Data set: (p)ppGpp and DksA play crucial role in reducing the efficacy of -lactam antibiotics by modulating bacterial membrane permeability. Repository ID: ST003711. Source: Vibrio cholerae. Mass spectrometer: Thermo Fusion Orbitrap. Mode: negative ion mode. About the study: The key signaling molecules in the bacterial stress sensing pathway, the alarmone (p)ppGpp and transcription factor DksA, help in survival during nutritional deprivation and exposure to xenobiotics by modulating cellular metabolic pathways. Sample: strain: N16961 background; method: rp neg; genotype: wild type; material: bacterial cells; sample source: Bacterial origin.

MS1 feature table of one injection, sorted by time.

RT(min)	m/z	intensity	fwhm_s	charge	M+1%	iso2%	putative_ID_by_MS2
9.06	278.987	5.0e4	20	-	-	-
9.06	300.992	4.7e4	41	-	-	-
9.06	451.002	4.7e4	41	-	-	-
9.06	343.004	4.5e4	12	-	-	-
9.06	333.938	4.4e4	162	-	-	-
9.09	423.007	1.4e5	39	1	9	-
9.09	316.948	1.2e5	128	-	-	-
9.09	262.992	7.6e4	9	-	-	-
9.09	384.936	7.2e4	117	-	-	-
9.09	437.023	6.6e4	48	-	-	-
9.09	353.004	5.0e4	61	-	-	-
9.12	376.985	1.2e5	28	-	-	-
9.12	455.014	9.8e4	45	-	-	-
9.12	215.129	6.7e4	7	-	-	-
9.12	346.994	5.7e4	21	-	-	-
9.12	238.932	5.5e4	123	-	-	-
9.12	310.931	5.4e4	199	-	-	-
9.12	452.923	4.4e4	126	-	-	-
9.12	332.998	3.8e4	66	-	-	-
9.12	389.006	3.7e4	52	-	-	-
9.15	282.982	1.3e5	11	-	-	-
9.15	102.957	1.1e5	238	-	-	-
9.15	440.998	1.1e5	43	-	-	-
9.15	328.988	7.4e4	11	-	-	-
9.15	379.001	6.6e4	37	-	-	-
9.15	294.982	4.6e4	11	-	-	-
9.15	451.039	3.8e4	46	-	-	-
9.15	104.954	3.7e4	273	-	-	-
9.15	382.995	3.6e4	55	-	-	-
9.15	258.981	3.5e4	27	-	-	-
9.18	374.990	4.3e4	36	-	-	-
9.18	302.987	4.2e4	52	-	-	-
9.20	314.989	2.6e5	9	-	-	-
9.20	274.976	1.3e5	9	-	-	-
9.20	360.994	7.4e4	9	-	-	-
9.20	469.029	6.6e4	48	-	-	-
9.20	417.017	4.2e4	53	-	-	-
9.23	193.087	6.6e5	7	-	-	-	C11H13O3-
9.23	408.992	1.1e5	41	-	-	-
9.23	240.991	5.2e4	41	-	-	-
